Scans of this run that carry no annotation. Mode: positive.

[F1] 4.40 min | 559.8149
130.063:259
136.081:217
147.080:797
159.094:243
171.151:137
185.165:152
199.181:741
205.099:140
227.177:999
228.177:219
248.124:552
256.139:134
263.136:199
284.139:199
312.233:131
326.243:633
357.189:125
385.183:243
425.311:405
480.276:137
531.253:493
532.262:198

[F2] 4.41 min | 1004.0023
126.026:95
199.109:54
229.151:107
317.213:52
337.245:67
355.267:67
373.271:52
462.269:300
463.243:72
463.272:115
478.270:61
480.274:999
481.283:407
482.267:118
496.269:128
497.269:94
498.284:108
511.277:70
516.303:90
538.281:235
539.275:84
747.367:56

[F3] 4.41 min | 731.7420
126.023:111
129.106:85
132.105:82
147.080:70
215.144:85
244.128:999
245.122:72
260.106:86
263.138:79
315.174:63
327.203:153
341.211:92
355.256:85
392.175:57
442.231:56
462.261:140
480.278:271
481.268:73
482.282:60
499.281:79
630.284:67
699.374:56

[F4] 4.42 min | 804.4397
104.056:123
126.027:172
129.105:173
201.124:90
229.120:171
260.107:315
261.107:98
337.260:158
355.262:163
429.219:85
462.268:480
463.265:181
478.263:114
480.278:999
481.280:316
482.279:97
496.271:169
498.288:126
499.294:136
538.271:202
539.279:85
542.311:125

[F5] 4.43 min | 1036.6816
126.024:33
337.251:37
355.261:42
462.266:201
463.270:135
464.269:66
478.260:37
480.276:999
481.281:598
482.282:307
483.280:60
496.271:144
497.276:73
498.285:245
499.291:146
500.292:72
516.299:86
517.296:48
538.276:59
1031.597:38
1032.596:80
1033.590:89

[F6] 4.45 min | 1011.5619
126.026:78
229.155:33
337.248:35
355.258:56
460.249:49
462.268:113
464.282:138
478.258:178
479.262:48
480.274:514
481.278:101
482.278:35
496.274:999
497.273:277
498.278:200
499.241:24
499.290:39
500.267:30
514.286:27
516.311:44
886.552:37
887.553:24

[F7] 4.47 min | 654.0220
86.102:255
110.075:128
129.105:244
147.114:126
187.145:808
188.148:122
215.139:999
217.132:389
245.130:230
260.197:402
340.188:139
486.289:666
487.290:179
552.203:147
569.216:242
570.209:317
571.215:134
572.209:420
573.212:116
574.217:151
575.211:162
599.362:116

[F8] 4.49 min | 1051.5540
464.287:146
480.276:886
481.278:332
482.288:174
483.292:141
496.271:314
497.275:157
498.281:315
500.295:187
501.313:160
514.282:165
516.299:417
517.309:205
518.252:169
522.279:160
533.320:308
536.264:375
538.279:999
539.280:295
1031.586:396
1032.599:264
1037.585:120

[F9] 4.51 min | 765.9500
126.024:127
173.131:102
201.127:64
217.121:78
314.138:71
337.249:79
462.269:245
463.259:107
464.282:699
465.282:190
478.266:73
480.276:999
481.279:317
482.290:238
496.269:125
497.276:77
498.287:300
499.280:107
500.277:87
516.301:97
538.285:62
763.356:108

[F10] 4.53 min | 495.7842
126.025:862
147.119:200
159.125:213
183.116:235
197.135:205
199.149:378
201.162:193
208.063:801
209.135:253
211.150:225
213.164:406
227.142:556
227.179:251
237.164:250
295.244:192
319.245:420
335.236:523
337.252:999
353.247:202
460.247:260
462.265:838
463.267:202

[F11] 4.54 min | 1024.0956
462.262:387
463.272:122
464.267:95
478.265:98
480.273:514
481.277:95
482.276:115
496.277:111
497.276:69
498.287:960
499.291:266
500.297:131
514.293:126
516.298:999
517.298:300
518.298:145
533.322:96
1013.577:69
1014.589:98
1015.594:374
1016.611:245
1017.599:194

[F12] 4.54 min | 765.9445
337.251:126
355.262:25
460.247:20
462.265:999
463.271:321
464.280:226
465.286:59
466.267:22
478.262:29
480.275:819
481.275:240
482.284:119
496.261:21
497.281:22
498.287:662
499.290:239
500.289:87
514.280:31
516.296:461
517.299:119
518.299:30

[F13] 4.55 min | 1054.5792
462.270:441
463.261:170
480.277:352
481.274:129
498.284:736
499.296:323
500.287:126
516.300:999
517.301:314
518.302:229
533.325:638
534.328:197
536.266:180
538.276:754
539.279:238
540.277:179
1031.584:595
1032.585:480
1033.590:470
1034.595:323
1035.587:143
1035.613:160

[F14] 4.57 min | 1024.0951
462.264:356
463.267:52
464.255:37
465.271:38
478.261:31
480.275:521
481.281:118
496.270:55
498.287:777
499.289:298
500.292:95
501.277:42
516.297:999
517.257:35
517.300:297
518.295:68
519.298:46
1013.572:45
1015.595:397
1016.608:236
1017.592:179
1018.604:83

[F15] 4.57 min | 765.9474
319.245:24
337.247:140
338.257:34
350.185:27
355.262:44
462.265:999
463.267:247
464.225:25
464.275:277
465.235:28
465.273:81
480.276:968
481.274:249
482.287:110
498.286:965
499.292:223
500.290:106
501.275:32
516.300:604
517.301:228
518.297:61
538.297:24

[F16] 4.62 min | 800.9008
229.158:61
337.245:115
338.251:38
462.265:999
463.271:360
464.274:129
480.275:614
481.275:356
482.278:75
496.272:47
498.290:650
499.288:155
500.276:55
516.304:279
517.290:56
517.313:64
518.311:74
533.316:128
538.271:139
544.322:48
551.193:37
552.201:44

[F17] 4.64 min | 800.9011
319.241:51
337.249:146
355.257:52
373.281:112
462.196:53
462.266:999
463.269:487
464.269:145
465.199:60
480.273:518
481.278:248
482.286:82
498.232:64
498.285:759
499.294:178
516.299:472
517.307:104
533.322:92
538.280:170
551.206:70
552.199:57
560.253:63

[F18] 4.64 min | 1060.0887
462.266:357
463.262:144
480.277:448
482.288:95
498.231:130
498.286:877
499.283:205
516.297:999
517.299:306
518.293:133
533.321:797
534.326:230
535.330:107
540.277:123
565.390:215
1031.589:719
1032.605:530
1033.590:168
1051.096:102
1053.586:211
1054.582:134
1055.584:121

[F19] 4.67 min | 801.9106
171.122:52
337.251:181
462.266:999
463.267:372
464.262:197
480.280:464
481.277:302
482.276:103
498.290:523
499.287:202
500.282:75
516.297:351
517.297:172
518.284:107
519.302:75
533.319:241
534.183:69
534.337:49
538.287:69
539.284:118
551.203:107
552.191:50

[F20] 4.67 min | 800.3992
263.139:52
337.253:105
355.260:43
373.262:41
462.266:999
463.267:257
464.271:103
480.278:795
481.278:205
483.278:55
498.290:514
499.283:190
516.295:666
517.308:151
518.299:78
533.315:195
534.333:51
535.323:45
536.200:41
538.283:174
551.196:78
552.205:42

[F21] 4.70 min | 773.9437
337.250:107
338.256:43
462.265:999
463.268:315
464.265:110
480.276:767
481.279:234
482.277:71
498.286:710
499.287:195
500.287:57
516.296:402
517.299:87
518.304:52
538.282:21

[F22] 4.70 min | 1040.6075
462.265:260
463.270:45
464.272:49
480.276:259
498.283:310
499.284:121
500.294:59
516.298:464
517.303:208
518.290:47
533.323:364
534.326:122
535.323:54
538.277:259
539.269:67
1015.587:52
1031.587:999
1032.600:567
1033.591:387
1034.588:114
1036.593:53
1037.575:47

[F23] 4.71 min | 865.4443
181.096:193
256.123:242
295.137:175
298.177:140
313.149:148
314.147:100
337.257:232
354.184:129
394.215:114
419.191:119
436.214:869
437.228:111
454.228:146
455.235:116
462.263:440
463.268:212
464.276:142
480.280:283
498.282:133
535.283:999
536.290:204
553.295:317

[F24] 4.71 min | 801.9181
229.102:53
237.185:58
319.241:54
337.254:183
462.263:999
463.265:400
464.267:66
480.275:692
481.276:210
482.284:90
498.287:580
499.286:182
500.280:126
516.294:456
517.303:117
518.293:148
533.267:57
533.321:267
534.315:76
535.326:99
538.282:254
551.184:86

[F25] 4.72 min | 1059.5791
337.252:97
462.264:999
463.269:155
480.280:445
481.278:206
498.288:598
499.290:184
500.283:123
516.298:617
517.298:93
533.322:255
534.329:88
538.284:447
539.288:156
540.290:154
1031.583:264
1031.640:126
1032.602:188
1033.593:108
1034.588:87
1053.577:231
1054.580:118

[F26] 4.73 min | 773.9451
337.251:95
338.253:24
462.265:999
463.267:276
464.267:82
465.270:22
480.275:650
481.277:181
482.281:64
498.286:575
499.290:194
500.281:58
516.298:353
517.300:88
518.298:22
538.286:30

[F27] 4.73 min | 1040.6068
462.268:492
463.267:178
464.279:80
480.277:431
481.279:147
498.288:555
499.289:272
500.295:138
516.300:733
517.302:339
518.300:125
533.324:413
534.328:259
535.335:77
538.280:367
539.286:143
540.264:86
1031.597:999
1032.595:703
1033.594:381
1034.599:154
1035.599:77

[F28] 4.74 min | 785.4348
337.249:160
462.265:676
463.267:242
464.274:162
480.276:550
481.281:158
482.283:55
483.284:53
498.286:280
500.280:47
502.250:59
516.298:239
517.302:134
520.266:138
521.273:116
533.324:75
538.196:49
538.281:999
539.289:268
540.287:95
554.246:68
560.269:41

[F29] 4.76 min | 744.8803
84.053:77
86.104:97
120.083:72
129.106:62
130.054:320
147.078:999
185.167:250
213.164:88
243.134:106
260.158:816
319.196:69
337.256:110
342.177:167
391.197:105
413.266:67
462.265:237
463.265:71
480.281:85
481.292:70
488.252:691
489.255:178
499.300:70

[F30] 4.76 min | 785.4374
337.250:112
387.218:50
413.262:50
462.265:749
463.268:248
464.268:72
465.268:60
480.278:477
481.277:127
482.279:90
498.288:739
499.296:73
500.296:72
516.292:236
517.307:147
520.269:194
522.274:48
533.319:80
538.280:999
539.285:371
540.278:106
541.268:47

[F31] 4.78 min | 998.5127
126.020:21
211.146:25
337.250:148
338.257:29
462.264:999
463.270:245
464.268:110
465.278:38
480.276:679
481.278:150
482.284:67
488.249:35
496.274:32
498.286:413
499.286:122
500.281:58
516.293:204
517.303:43
518.285:27
533.322:25
538.279:38
921.999:23

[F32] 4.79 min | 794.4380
249.122:102
263.137:100
337.253:250
413.264:93
419.233:161
462.265:999
463.269:207
464.277:137
465.261:106
480.281:372
481.286:167
498.285:330
501.211:98
502.245:95
516.303:134
520.271:433
532.315:86
533.313:116
538.279:818
539.279:268
540.288:94
554.241:135

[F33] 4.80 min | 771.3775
126.026:71
180.103:225
181.105:40
209.134:24
229.160:29
303.169:276
304.172:35
305.177:32
319.241:44
337.250:234
338.253:77
356.134:132
357.135:45
462.266:999
463.271:208
464.268:57
480.277:364
481.206:34
481.277:62
498.284:154
499.292:47
516.304:33

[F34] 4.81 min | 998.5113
97.079:44
131.084:49
210.063:43
261.138:48
293.085:44
337.249:146
338.244:126
450.261:54
462.264:999
463.269:430
464.278:215
465.286:77
480.279:730
481.276:328
482.291:148
483.279:68
498.288:487
499.291:180
502.256:45
516.293:166
517.301:61
538.286:83

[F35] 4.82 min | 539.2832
136.080:47
148.006:999
149.009:52
150.002:84
201.122:138
213.164:39
229.155:39
337.249:61
359.233:87
377.249:107
395.256:277
396.257:50
413.264:361
414.272:57
462.263:44
484.247:293
485.248:132
502.260:218
503.265:68
504.256:38
520.273:92
539.281:36

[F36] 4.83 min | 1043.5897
462.266:462
463.266:215
480.275:466
481.279:151
482.290:89
498.285:515
499.286:186
516.301:905
517.303:142
518.299:191
533.326:530
534.326:148
538.200:75
538.279:237
539.286:120
1013.557:73
1015.603:76
1031.593:999
1032.591:313
1033.597:304
1034.598:117
1035.590:67

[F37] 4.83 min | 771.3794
126.025:31
180.104:105
181.108:27
208.063:34
227.144:38
303.171:147
304.173:39
305.180:29
319.240:57
337.251:234
338.252:37
356.127:43
462.204:36
462.265:999
463.270:245
464.266:71
480.276:345
481.280:97
482.275:27
498.285:178
499.295:43
516.306:49

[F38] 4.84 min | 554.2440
148.007:335
151.073:43
229.156:32
230.154:28
355.257:26
377.255:31
395.253:80
396.251:41
413.261:106
414.263:34
462.261:38
463.270:26
484.251:131
485.259:37
502.254:171
518.233:56
520.259:58
536.231:131
537.235:60
538.278:89
552.202:31
554.244:999

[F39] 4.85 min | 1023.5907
308.191:83
337.256:100
462.262:821
463.270:87
464.281:123
480.274:515
481.275:143
482.284:165
483.291:76
484.306:83
498.288:747
499.294:154
516.250:113
516.300:999
517.298:434
518.303:147
533.328:382
538.275:224
1013.584:198
1015.601:188
1018.605:104
1021.541:113

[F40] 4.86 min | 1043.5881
337.250:68
462.264:221
463.276:115
466.283:71
480.271:352
481.276:103
482.288:94
498.286:488
499.293:292
516.297:643
517.307:83
518.294:70
533.324:726
538.288:133
539.279:95
1015.605:78
1016.597:90
1031.589:999
1032.592:435
1033.604:185
1034.592:132
1037.558:69

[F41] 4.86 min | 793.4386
253.136:81
253.194:81
319.240:87
337.261:72
462.263:999
463.270:297
464.273:161
480.273:636
481.280:209
482.283:84
496.287:67
498.292:637
499.294:184
516.299:556
517.295:194
518.311:141
520.265:164
533.317:399
538.275:703
539.282:268
540.270:78
540.299:119

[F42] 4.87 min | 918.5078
93.064:136
337.253:261
388.148:97
462.263:999
463.269:279
480.278:248
482.290:90
498.280:318
516.294:185
517.302:110
538.292:164
539.291:181
554.248:115
745.388:91
746.411:127
746.736:115
795.402:87
854.432:99

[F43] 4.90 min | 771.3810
180.103:397
183.150:39
208.063:48
227.144:79
291.167:65
295.202:34
303.167:347
305.186:52
319.243:57
337.251:234
338.259:74
356.136:77
462.266:999
463.268:233
464.288:35
470.267:47
479.198:55
480.195:40
480.277:162
481.279:109
498.287:166
538.278:39

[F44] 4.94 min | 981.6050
337.248:128
338.253:31
412.283:650
413.285:185
430.292:816
431.296:267
432.302:44
448.302:529
449.307:163
462.264:553
463.269:170
464.266:44
466.314:999
467.315:272
468.323:39
480.275:434
481.278:142
498.286:417
499.286:137
516.295:235
517.301:66
981.608:126

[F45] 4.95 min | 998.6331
412.286:330
413.283:104
430.292:444
431.296:203
448.305:458
449.304:173
462.263:368
463.260:190
466.315:999
467.315:258
480.274:405
481.281:159
488.296:141
498.285:608
499.288:193
516.298:581
517.300:358
533.320:254
534.328:114
538.281:185
981.604:312
982.610:139

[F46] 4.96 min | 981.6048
337.249:133
338.252:84
412.282:777
413.285:236
430.292:884
431.298:364
448.303:671
449.303:199
462.267:913
463.266:196
466.313:999
467.315:320
480.277:440
481.280:203
482.274:91
498.287:626
499.286:150
516.297:329
517.300:68
538.278:88
570.216:72
981.611:71

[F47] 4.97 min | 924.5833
337.252:88
338.250:21
355.258:28
383.288:23
430.289:27
462.265:737
463.270:217
464.265:72
480.276:448
481.277:128
482.287:60
498.287:391
499.286:68
516.297:192
517.302:48
520.273:25
922.008:999
923.014:197

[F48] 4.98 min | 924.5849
130.071:21
337.249:55
338.253:22
412.286:21
430.290:20
462.265:572
463.266:191
464.274:59
480.273:390
481.272:110
482.276:31
498.286:231
499.289:80
516.296:139
517.310:52
518.293:22
922.008:999
922.941:20
923.012:219

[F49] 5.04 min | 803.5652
120.085:21
159.093:22
159.113:24
199.116:23
231.138:41
247.172:29
323.236:99
341.246:999
342.249:355
343.247:39
355.263:111
359.256:896
360.260:287
373.269:118
374.278:28
377.270:154
393.226:26
394.222:28
395.285:28
412.308:111
462.271:33
463.264:22

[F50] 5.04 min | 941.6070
229.161:38
337.246:40
373.274:44
412.338:32
418.335:48
454.358:30
462.262:96
463.268:80
480.276:105
481.274:44
498.290:263
499.293:70
500.296:56
514.326:35
516.297:690
517.297:246
518.301:117
533.322:999
534.321:285
535.324:158
536.302:101
538.274:312

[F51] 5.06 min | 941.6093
129.106:74
136.079:76
233.158:65
337.248:89
462.263:500
463.258:315
464.258:103
480.276:500
481.278:215
482.257:58
498.284:614
499.293:218
500.293:84
516.295:999
517.294:407
518.294:68
533.323:349
534.327:139
535.329:145
536.302:110
538.282:489
539.278:76

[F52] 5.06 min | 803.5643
102.058:57
110.074:73
129.102:76
185.127:60
209.073:66
227.145:71
240.133:59
267.109:74
323.233:131
341.248:999
342.248:196
353.246:77
359.257:635
360.257:230
372.156:69
373.269:67
377.272:88
393.165:59
393.232:81
395.274:64
412.306:134
462.270:155

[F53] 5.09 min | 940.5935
129.104:145
159.096:105
187.154:119
299.138:324
337.251:155
462.260:788
463.252:437
464.273:152
475.173:516
476.180:136
480.278:492
481.272:788
482.263:126
498.286:780
499.278:295
500.282:113
516.297:999
517.283:371
533.324:525
534.309:489
536.295:107
538.281:439

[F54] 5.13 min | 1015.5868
120.084:128
244.092:84
337.249:153
462.266:999
463.269:268
464.280:841
465.284:212
466.286:86
480.274:950
481.277:338
482.290:374
483.285:68
484.290:72
498.288:753
499.293:349
500.295:199
501.297:70
516.298:412
517.305:103
518.305:67
520.266:71
522.284:68

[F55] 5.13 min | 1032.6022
337.251:130
431.281:109
462.266:539
463.270:223
464.278:391
465.287:132
480.271:204
482.289:186
498.287:806
499.292:254
500.302:249
516.294:999
517.311:198
520.271:100
522.284:125
533.320:301
534.318:151
538.281:285
539.283:158
1015.587:476
1016.584:303
1032.594:162

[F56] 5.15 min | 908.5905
373.271:20
391.283:21
462.266:33
464.280:999
465.284:282
466.285:101
480.275:37
482.292:196
483.297:59
484.290:23
500.303:59

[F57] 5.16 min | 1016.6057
120.084:101
136.075:66
229.081:90
244.091:144
357.140:162
450.242:66
462.265:814
463.267:216
464.278:999
465.287:242
466.285:141
480.277:664
481.278:242
482.288:486
483.287:155
498.288:624
499.288:215
500.298:179
501.302:96
516.295:291
517.306:142
522.282:161

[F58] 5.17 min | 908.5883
120.085:39
173.129:28
229.087:27
231.103:22
244.092:28
339.274:22
357.140:24
462.262:56
463.267:26
464.283:999
465.286:360
466.281:93
480.285:74
482.294:241
483.289:63
484.299:26
498.288:34
500.299:67
522.286:24

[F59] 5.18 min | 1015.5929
136.079:85
244.091:183
319.193:72
357.145:119
462.266:892
463.268:240
464.281:999
465.285:217
466.285:103
470.226:81
480.277:588
481.282:214
482.290:409
483.296:145
498.289:561
499.290:139
500.299:187
516.299:371
517.295:95
522.286:94
709.355:70
1015.604:84

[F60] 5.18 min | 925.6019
136.075:46
284.194:52
337.254:41
431.280:36
462.268:373
463.268:169
464.282:460
465.290:91
480.275:292
481.285:90
482.290:146
483.290:94
484.294:37
498.292:206
499.288:73
500.307:91
516.302:54
517.324:40
522.282:84
922.009:999
923.012:370
924.009:49

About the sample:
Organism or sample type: Mus musculus
MS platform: maXis 4G
Run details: extract: methanol-water (7:3); material: duodenum; treatment: glycocholic acid gavage
Dataset: Bile acids gavage experiment
Repository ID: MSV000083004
